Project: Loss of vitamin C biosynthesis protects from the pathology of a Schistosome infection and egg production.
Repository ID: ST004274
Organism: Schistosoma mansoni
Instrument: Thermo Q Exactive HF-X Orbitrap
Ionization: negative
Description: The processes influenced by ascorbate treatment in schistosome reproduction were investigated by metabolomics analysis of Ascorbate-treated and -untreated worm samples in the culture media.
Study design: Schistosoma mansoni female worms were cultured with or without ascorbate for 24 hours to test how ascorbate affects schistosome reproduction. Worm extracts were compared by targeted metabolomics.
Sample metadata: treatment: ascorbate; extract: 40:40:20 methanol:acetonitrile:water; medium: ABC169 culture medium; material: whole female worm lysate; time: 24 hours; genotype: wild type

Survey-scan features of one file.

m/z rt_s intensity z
83.025 585 1.3e5 -
148.044 585 1.3e5 -
94.981 586 2.7e6 -
213.035 586 3.4e5 -
207.015 586 2.2e5 -
208.935 586 1.2e5 -
181.010 586 1.0e5 -
275.089 587 1.2e5 -
139.043 588 1.8e6 -
135.030 588 1.1e6 -
152.986 589 2.1e5 -
245.996 589 1.3e5 -
375.116 591 2.9e5 -
318.094 591 1.4e5 -
255.237 592 1.7e5 -
134.047 594 1.3e6 -
201.026 594 1.1e6 1
217.003 594 8.4e5 1
264.474 594 7.0e5 -
294.484 594 4.7e5 -
165.059 594 2.7e5 -
261.073 594 1.9e5 -
625.936 594 1.9e5 1
132.982 594 1.8e5 -
202.026 594 1.5e5 -
625.187 594 1.0e5 -
527.958 595 9.9e5 1
516.973 595 7.8e5 -
252.491 595 7.0e5 -
507.993 595 4.6e5 1
311.469 595 4.6e5 2
392.903 595 4.3e5 1
301.475 595 3.2e5 -
603.956 595 2.6e5 -
278.952 595 1.2e5 -
528.458 595 1.1e5 -
243.062 595 1.1e5 -
506.201 595 1.1e5 -
260.861 595 1.1e5 -
565.955 595 1.0e5 -
528.973 595 1.0e5 -
280.451 595 9.6e4 -
92.012 596 2.1e5 -
543.944 599 3.2e5 -
517.474 599 3.1e5 2
174.992 599 2.9e5 -
203.023 599 1.6e5 -
529.955 599 1.2e5 -
535.950 599 1.2e5 -
294.986 599 9.9e4 -
505.780 599 9.8e4 -
524.962 599 9.3e4 -
538.947 599 9.3e4 -
78.959 600 2.0e6 -
527.970 600 8.3e5 -
427.026 600 3.8e5 -
609.961 600 2.6e5 -
549.952 600 1.3e5 -
252.993 600 9.2e4 -
101.024 601 2.2e6 -
291.084 601 2.5e5 -
308.978 601 2.4e5 -
403.998 601 2.2e5 1
304.079 601 2.0e5 1
338.067 601 1.7e5 -
211.001 601 1.3e5 -
742.069 601 1.1e5 -
549.940 601 9.9e4 -
119.059 602 1.3e5 -
333.029 602 9.6e4 -
247.057 603 7.8e5 1
229.047 603 3.7e5 1
141.017 605 2.0e6 -
113.036 605 1.3e5 -
402.995 608 2.2e6 -
611.145 608 9.1e5 1
305.069 608 4.7e5 2
165.015 608 2.7e5 -
181.014 608 1.0e5 -
633.127 608 1.0e5 -
306.077 609 8.5e5 -
319.024 609 6.5e5 -
236.023 609 5.1e5 -
165.059 609 4.3e5 -
361.100 609 4.0e5 1
164.980 609 4.0e5 1
165.015 609 2.7e5 -
165.040 609 1.9e5 -
424.977 609 1.6e5 -
345.094 609 1.5e5 -
205.035 609 1.4e5 -
318.028 609 1.4e5 -
222.098 609 1.4e5 -
137.996 609 1.2e5 -
210.932 609 1.2e5 -
312.008 609 1.1e5 -
101.061 610 1.9e6 -
313.004 610 5.0e5 -
170.057 610 3.0e5 -
215.051 610 2.3e5 -
